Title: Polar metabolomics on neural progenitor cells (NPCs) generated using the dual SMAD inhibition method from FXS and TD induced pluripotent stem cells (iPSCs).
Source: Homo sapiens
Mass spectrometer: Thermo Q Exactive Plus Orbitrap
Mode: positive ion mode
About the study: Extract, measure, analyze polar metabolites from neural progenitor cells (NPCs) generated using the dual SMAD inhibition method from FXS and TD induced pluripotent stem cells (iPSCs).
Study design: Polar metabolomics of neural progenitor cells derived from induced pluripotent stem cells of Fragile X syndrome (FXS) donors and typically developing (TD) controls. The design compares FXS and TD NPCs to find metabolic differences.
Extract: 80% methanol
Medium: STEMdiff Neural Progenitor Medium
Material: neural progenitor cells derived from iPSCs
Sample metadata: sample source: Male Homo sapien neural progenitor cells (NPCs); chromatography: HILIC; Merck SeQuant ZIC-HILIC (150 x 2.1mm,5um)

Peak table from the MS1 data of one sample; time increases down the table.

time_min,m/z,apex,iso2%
2.01,265.180,2.0e5,-
2.01,400.305,1.9e5,-
2.01,768.589,1.7e5,-
2.01,281.175,1.6e5,-
2.01,747.571,1.4e5,-
2.03,446.275,3.4e5,-
2.03,458.311,3.2e5,-
2.03,91.055,2.9e5,-
2.03,474.306,2.2e5,-
2.03,237.112,2.1e5,-
2.03,430.280,1.9e5,-
2.03,209.117,1.9e5,-
2.03,840.643,1.7e5,-
2.03,107.086,1.6e5,-
2.03,395.243,1.3e5,-
2.06,105.070,4.2e5,-
2.06,135.081,2.9e5,-
2.06,772.620,2.9e5,-
2.06,770.605,2.7e5,-
2.06,81.618,2.6e5,-
2.06,383.243,2.3e5,-
2.06,411.237,2.1e5,-
2.06,190.144,1.1e5,-
2.08,255.159,4.7e5,-
2.08,177.112,3.9e5,-
2.08,163.075,3.6e5,-
2.08,719.577,3.2e5,-
2.08,746.566,2.9e5,-
2.08,239.128,2.6e5,-
2.08,118.065,2.3e5,-
2.08,195.138,1.2e5,-
2.10,754.573,3.6e5,-
2.10,269.138,3.3e5,-
2.10,328.233,2.8e5,-
2.10,728.558,2.4e5,-
2.10,597.364,2.3e5,-
2.13,331.205,5.0e5,-
2.13,74.711,4.0e5,-
2.13,309.227,3.7e5,-
2.13,689.090,2.2e5,-
2.13,78.175,2.2e5,-
2.13,211.180,1.9e5,-
2.15,79.603,5.2e5,-
2.15,82.049,5.1e5,-
2.15,553.338,5.0e5,-
2.15,467.301,4.9e5,-
2.15,912.536,4.5e5,-
2.15,720.589,4.4e5,-
2.15,575.351,3.5e5,-
2.15,228.196,3.3e5,-
2.15,268.212,3.1e5,-
2.15,956.562,2.5e5,-
2.15,511.328,2.4e5,-
2.15,273.169,2.4e5,-
2.15,872.539,2.2e5,-
2.17,401.262,5.0e5,-
2.17,914.551,4.9e5,-
2.17,84.551,4.5e5,-
2.17,674.749,3.8e5,-
2.17,489.314,3.2e5,-
2.17,379.249,3.1e5,-
2.17,305.136,2.7e5,-
2.17,229.191,2.6e5,-
2.17,486.959,2.2e5,-
2.17,123.081,1.7e5,-
2.20,377.232,5.3e5,-
2.20,558.349,5.0e5,-
2.20,850.017,4.7e5,-
2.20,463.283,4.5e5,-
2.20,514.323,3.9e5,-
2.20,936.565,2.6e5,-
2.20,84.607,1.9e5,-
2.22,86.941,4.7e5,-
2.22,74.823,3.7e5,-
2.22,580.687,3.6e5,-
2.22,86.997,3.3e5,-
2.22,566.011,3.0e5,-
2.22,89.443,2.4e5,-
2.22,170.096,1.6e5,-
2.24,707.921,4.8e5,-
2.24,84.551,4.3e5,-
2.24,399.748,4.1e5,-
2.24,531.815,4.0e5,-
2.24,813.683,4.0e5,-
2.24,77.269,3.4e5,-
2.24,79.715,3.4e5,-
2.24,89.387,2.8e5,-
2.24,501.634,1.5e5,-
2.27,215.128,5.4e5,-
2.27,493.303,5.1e5,-
2.27,509.803,5.0e5,-
2.27,604.354,5.0e5,-
2.27,783.145,4.5e5,-
2.27,520.333,4.4e5,-
2.27,739.119,4.3e5,-
2.27,564.359,4.0e5,-
2.27,768.804,4.0e5,-
2.27,751.948,3.8e5,-
2.27,730.435,3.7e5,-
2.27,783.814,3.6e5,-
2.27,702.543,3.6e5,-
2.27,798.155,3.5e5,-
2.27,72.377,3.4e5,-
2.27,452.779,3.4e5,-
2.27,796.476,2.8e5,-
2.27,82.161,2.7e5,-
2.27,725.113,2.5e5,-
2.27,915.555,2.4e5,-
2.27,708.759,2.1e5,-
2.29,724.444,3.7e5,-
2.29,812.830,3.3e5,-
2.29,177.127,2.7e5,-
2.29,738.110,2.2e5,-
2.29,183.102,2.1e5,-
2.32,487.789,3.5e5,-
2.32,680.419,2.9e5,-
2.32,739.788,2.7e5,-
2.32,723.434,2.3e5,-
2.34,388.254,4.6e5,-
2.34,768.469,3.7e5,-
2.34,313.321,3.1e5,-
2.34,709.769,3.1e5,-
2.34,814.687,2.2e5,-
2.36,754.464,3.8e5,-
2.36,797.821,2.5e5,-
2.36,133.086,2.4e5,-
2.39,344.228,5.1e5,-
2.39,370.225,2.7e5,-
2.39,219.113,2.6e5,-
2.39,212.164,2.2e5,-
2.39,89.060,1.6e5,-
2.39,109.101,1.3e5,-
2.41,283.175,3.3e5,-
2.41,327.144,1.6e5,-
2.41,193.134,1.2e5,-
2.43,281.138,5.2e5,-
2.43,420.149,5.2e5,-
2.43,300.201,5.0e5,-
2.43,176.107,4.6e5,-
2.43,196.097,4.3e5,-
2.43,85.029,4.1e5,-
2.43,342.171,3.8e5,-
2.43,403.122,3.1e5,-
2.43,188.092,2.2e5,-
2.43,118.065,2.1e5,-
2.43,370.203,2.0e5,-
2.43,133.101,1.4e5,-
2.46,275.142,5.0e5,-
2.46,402.212,4.8e5,-
2.46,192.159,3.6e5,-
2.46,330.191,2.3e5,-
2.46,425.104,2.3e5,-
2.46,448.180,2.2e5,-
2.46,446.259,1.5e5,-
2.46,326.378,1.4e5,-
2.48,229.155,1.1e5,-
2.55,261.110,3.8e5,-
2.55,298.347,2.1e5,-
2.55,232.227,2.1e5,-
2.58,246.139,1.3e5,-
2.58,208.100,7.3e4,-
2.60,142.159,1.1e5,-
2.60,172.097,8.7e4,-
2.60,105.045,6.2e4,-
2.62,190.053,1.0e5,-
2.62,198.052,9.8e4,-
2.62,267.145,8.0e4,-
2.62,174.112,7.3e4,-
2.62,139.050,6.4e4,-
2.65,181.026,3.1e5,-
2.67,162.058,1.2e5,-
2.67,118.123,7.8e4,-
2.67,180.138,5.9e4,-
2.67,338.341,5.7e4,-
2.69,281.116,1.1e5,-
2.69,83.086,5.0e4,-
2.72,132.121,1.2e5,-
2.72,388.393,8.6e4,-
2.72,138.091,7.7e4,-
2.72,93.041,6.0e4,-
2.74,231.206,1.8e5,-
2.74,178.035,8.7e4,-
2.79,100.051,3.0e5,-
2.79,171.185,1.3e5,-
2.79,168.123,1.0e5,-
2.79,260.185,9.9e4,-
2.79,140.071,5.7e4,-
2.79,332.393,4.5e4,-
2.81,532.439,2.0e5,-
2.81,239.128,6.4e4,-
2.81,113.060,6.0e4,-
2.81,133.076,5.6e4,-
2.84,151.096,4.3e5,-
2.84,83.082,1.2e5,-
2.84,515.413,1.1e5,-
2.84,99.075,8.5e4,-
2.86,169.133,5.4e5,-
2.86,215.154,4.8e5,-
2.86,146.980,3.8e5,-
2.86,172.112,3.5e5,-
2.86,103.076,3.2e5,-
2.86,91.054,3.1e5,-
2.86,139.123,2.9e5,-
2.86,129.139,2.4e5,-
2.86,150.103,2.2e5,-
2.86,197.165,2.1e5,-
2.86,200.143,2.0e5,-
2.86,261.130,1.9e5,-
2.86,305.136,1.9e5,-
2.86,163.075,1.8e5,-
2.86,305.157,1.8e5,-
2.86,213.160,1.6e5,-
2.86,161.082,1.6e5,-
2.86,71.074,1.5e5,-
2.86,185.111,1.3e5,-
2.86,268.212,1.2e5,-
2.86,94.066,1.2e5,-
2.86,98.097,1.1e5,-
2.86,344.228,1.1e5,-
2.86,157.079,1.1e5,-
2.86,185.128,1.1e5,-
2.86,128.144,9.7e4,-
2.86,182.190,9.6e4,-
2.86,120.056,9.5e4,-
2.86,114.128,9.4e4,-
2.86,181.108,8.8e4,-
2.86,240.268,8.5e4,-
2.86,300.201,8.5e4,-
2.86,126.091,8.1e4,-
2.86,232.076,8.0e4,-
2.86,290.165,7.7e4,-
2.86,167.118,7.4e4,-
2.86,283.175,6.2e4,-
2.86,165.102,5.6e4,-
2.86,151.062,5.5e4,-
2.86,150.091,5.3e4,-
2.88,235.111,8.3e4,-
2.88,522.597,8.2e4,-
2.88,116.053,7.8e4,-
2.88,208.064,7.7e4,-
2.88,133.097,6.3e4,-
2.93,388.254,6.7e4,-
2.93,184.133,6.0e4,-
2.96,87.056,2.1e5,-
2.96,332.315,2.1e5,-
2.96,150.066,1.2e5,-
2.96,409.183,1.0e5,-
2.96,278.211,9.6e4,-
2.96,163.087,6.5e4,-
2.96,138.055,5.4e4,-
2.98,174.022,1.0e5,-
2.98,327.078,6.9e4,-
2.98,269.211,6.5e4,-
3.00,126.055,1.3e5,-
3.00,398.267,6.6e4,-
3.03,91.055,2.4e5,-
3.03,739.452,8.7e4,-
3.03,205.086,6.6e4,-
3.03,782.975,6.6e4,-
3.03,216.124,4.9e4,-
3.03,122.060,4.8e4,-
3.05,91.030,1.4e5,-
3.05,151.087,1.1e5,-
3.05,285.094,7.0e4,-
3.05,105.074,5.2e4,-
3.05,204.087,4.9e4,-
3.07,346.310,2.1e5,-
3.07,318.279,1.6e5,-
3.07,673.412,9.7e4,-
3.07,156.102,7.8e4,-
3.10,79.022,2.4e5,-
3.10,146.063,9.8e4,-
3.10,133.032,6.5e4,-
3.12,208.154,2.5e5,-
3.12,150.058,1.8e5,-
3.12,174.058,1.5e5,-
3.12,104.053,7.3e4,-
3.12,124.052,7.2e4,-
3.12,338.341,6.9e4,-
3.15,202.180,5.6e5,-
3.15,516.427,1.3e5,-
3.15,96.045,9.8e4,-
3.15,155.081,8.3e4,-
3.15,192.102,5.9e4,-
3.15,448.290,5.2e4,-
3.17,362.290,5.5e5,-
3.17,119.061,5.7e4,-
3.17,271.319,5.5e4,-
3.19,98.060,1.5e5,-
3.19,80.050,1.0e5,-
3.19,124.052,8.6e4,-
3.19,365.207,6.5e4,-
3.19,199.108,4.7e4,-
3.19,218.175,4.3e4,-
3.22,123.051,1.1e5,-
3.22,680.480,5.2e4,-
3.24,105.045,7.9e4,-
3.24,118.069,6.4e4,-
3.24,244.098,5.8e4,-
3.26,167.093,4.3e5,-
3.26,234.185,1.3e5,-
3.26,203.139,5.4e4,-
3.29,170.118,2.2e5,-
3.29,100.040,1.7e5,-
3.29,142.123,1.2e5,-
3.31,160.116,7.1e4,-
3.31,226.180,7.1e4,-
3.31,173.128,5.1e4,-
3.34,85.077,5.1e5,-
3.34,215.154,4.2e5,-
3.34,155.154,3.6e5,-
3.34,250.086,3.6e5,-
3.34,109.076,3.5e5,-
3.34,107.061,3.3e5,-
3.34,270.315,3.3e5,-
3.34,289.162,3.2e5,-
3.34,330.315,3.2e5,-
3.34,87.092,2.8e5,-
3.34,99.092,2.6e5,-
3.34,302.284,2.5e5,-
3.34,138.103,2.4e5,-
3.34,149.074,2.1e5,-
3.34,242.284,1.9e5,-
3.34,279.093,1.9e5,-
3.34,348.326,1.9e5,-
3.34,163.133,1.9e5,-
3.34,126.103,1.8e5,-
3.34,217.104,1.8e5,-
3.34,143.082,1.7e5,-
3.34,214.253,1.7e5,-
3.34,125.107,1.7e5,-
3.34,391.284,1.6e5,-
3.34,150.066,1.2e5,-
3.34,362.211,1.2e5,-
3.34,188.128,1.2e5,-
3.34,206.048,1.1e5,-
3.34,71.074,1.0e5,-
3.34,193.095,1.0e5,-
3.34,185.111,9.8e4,-
3.34,120.102,9.5e4,-
3.34,305.136,9.5e4,-
3.34,233.078,9.2e4,-
3.34,153.102,8.9e4,-
3.34,190.050,8.3e4,-
3.34,182.092,8.2e4,-
3.34,256.263,8.1e4,-
3.34,138.055,7.3e4,-
3.34,146.154,7.1e4,-
3.34,185.154,6.9e4,-
3.34,327.078,6.8e4,-
3.34,209.154,6.7e4,-
3.34,127.123,6.6e4,-
3.34,283.175,6.5e4,-
3.34,123.081,5.9e4,-
3.34,153.091,5.9e4,-
3.34,187.144,5.8e4,-
3.34,117.074,5.4e4,-
3.34,73.085,5.4e4,-
3.34,150.027,4.8e4,-
3.34,184.108,4.8e4,-
3.34,164.107,4.6e4,-
3.34,494.566,4.5e4,-
3.34,277.179,4.5e4,-
3.36,195.088,2.3e5,-
3.36,250.093,2.3e5,-
3.36,210.196,1.5e5,-
3.36,533.443,8.7e4,-
3.36,284.295,8.4e4,-
3.36,211.096,6.9e4,-
3.36,130.032,6.4e4,-
3.36,408.272,6.3e4,-
3.36,165.102,5.9e4,-
3.36,158.118,5.7e4,-
3.36,169.122,4.6e4,-
3.36,172.146,4.4e4,-
3.38,170.092,1.5e5,-
3.41,148.097,9.9e4,-
3.41,124.112,6.2e4,-
3.41,557.011,5.2e4,-
3.41,222.149,4.2e4,-
3.43,288.253,4.6e4,-
3.43,716.936,4.6e4,-
3.43,195.138,4.5e4,-
3.43,278.202,3.9e4,-
3.45,76.076,5.7e4,-
3.48,448.290,5.0e4,-
3.50,169.097,1.6e5,-
3.50,222.043,8.7e4,-
3.50,165.091,4.9e4,-
3.50,81.070,4.3e4,-
3.53,127.087,5.3e5,-
3.53,144.927,1.8e5,-
3.53,166.097,1.7e5,-
3.53,210.079,1.5e5,-
3.53,117.066,1.1e5,-
3.53,99.067,9.2e4,-
3.53,252.109,8.5e4,-
3.53,344.228,7.2e4,-
3.53,197.103,6.3e4,-
3.53,111.075,5.5e4,-
